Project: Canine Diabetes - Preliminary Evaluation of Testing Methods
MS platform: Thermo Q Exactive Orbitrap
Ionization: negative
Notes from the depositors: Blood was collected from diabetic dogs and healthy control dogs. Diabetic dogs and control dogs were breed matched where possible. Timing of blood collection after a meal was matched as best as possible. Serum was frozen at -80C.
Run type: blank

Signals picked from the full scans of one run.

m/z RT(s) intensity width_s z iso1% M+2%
229.009 817 2.4e4 2 - - -
270.135 817 2.1e4 3 - - -
271.228 817 2.6e4 2 - - -
168.078 817 2.3e4 3 - - -
96.969 817 1.1e5 27 - - -
184.063 818 2.5e4 10 - - -
138.031 818 2.4e4 8 - - -
299.919 818 4.7e4 89 - - -
84.020 818 2.5e4 1 - - -
116.895 819 7.8e4 9 - - -
90.981 819 4.3e4 11 - - -
328.903 820 4.8e4 153 - - -
259.036 820 3.4e4 2 - - -
363.876 820 2.1e4 7 - - -
208.098 821 2.2e4 2 - - -
256.098 821 3.3e4 2 - - -
229.937 821 2.8e4 9 - - -
313.238 821 5.6e4 3 1 22 -
146.036 821 3.0e4 2 - - -
353.200 821 4.3e4 8 - - -
154.869 822 2.2e4 3 - - -
509.124 822 6.3e4 105 - - -
155.866 822 9.1e4 122 - - -
169.052 822 2.3e4 2 - - -
195.926 823 2.1e4 2 - - -
112.999 823 1.0e5 25 - - -
116.962 823 8.1e4 27 - - -
312.172 823 4.7e4 14 - - -
187.942 824 1.0e5 164 - - -
161.083 824 2.7e4 2 - - -
229.916 824 2.1e4 1 - - -
91.030 825 1.1e5 48 - - -
135.903 825 2.7e4 13 - - -
179.903 825 2.5e4 107 - - -
397.226 825 2.4e4 5 - - -
234.969 825 2.3e4 4 - - -
110.025 825 2.9e4 5 - - -
806.583 825 2.8e4 9 - - -
90.980 825 4.5e4 14 - - -
271.228 826 2.8e4 2 - - -
212.979 826 2.3e4 4 - - -
222.077 827 4.1e4 2 - - -
173.047 827 2.7e4 2 - - -
89.014 827 2.3e4 2 - - -
162.078 827 2.2e4 2 - - -
196.072 827 2.1e4 3 - - -
155.036 827 3.1e4 5 - - -
146.036 827 2.8e4 5 - - -
135.056 827 2.2e4 2 - - -
176.058 827 2.1e4 2 - - -
116.961 827 7.6e4 2 - - -
137.898 828 4.7e4 82 - - -
183.934 828 3.7e4 8 - - -
135.903 828 2.3e4 2 - - -
112.052 830 3.0e4 6 - - -
169.052 830 2.5e4 3 - - -
116.795 830 2.8e4 4 - - -
792.535 830 2.3e4 1 - - -
117.060 831 2.5e4 3 - - -
147.927 831 6.5e4 145 - - -
108.057 831 2.6e4 1 - - -
214.074 831 2.5e4 1 - - -
147.031 831 2.4e4 3 - - -
117.062 831 2.3e4 2 - - -
95.025 831 1.0e5 27 - - -
103.937 831 2.4e4 4 - - -
148.063 831 2.1e4 2 - - -
141.031 832 5.1e4 2 - - -
125.929 832 4.9e4 3 - - -
179.057 832 4.5e4 5 - - -
229.916 832 4.5e4 1 - - -
116.035 832 4.2e4 1 - - -
110.025 832 3.6e4 2 - - -
115.015 832 3.5e4 1 - - -
129.031 832 3.3e4 2 - - -
182.057 832 3.1e4 2 - - -
86.024 832 2.9e4 2 - - -
153.031 832 2.9e4 1 - - -
193.073 832 2.8e4 3 - - -
112.015 832 2.4e4 2 - - -
159.041 832 2.4e4 2 - - -
209.068 832 2.4e4 2 - - -
170.057 832 2.4e4 1 - - -
156.041 832 2.4e4 1 - - -
87.020 832 2.6e4 1 - - -
183.934 832 5.6e4 2 - - -
155.046 832 4.6e4 2 - - -
102.019 832 3.9e4 1 - - -
72.992 832 3.7e4 2 - - -
155.991 832 3.1e4 1 - - -
168.042 832 2.8e4 2 - - -
138.031 832 2.7e4 2 - - -
139.051 832 2.6e4 2 - - -
157.931 832 2.3e4 1 - - -
112.999 832 9.5e4 6 - - -
135.056 833 2.3e4 2 - - -
313.238 833 3.3e4 3 - - -
135.903 833 2.7e4 6 - - -
433.102 833 3.0e4 2 - - -
211.046 834 2.6e4 3 - - -
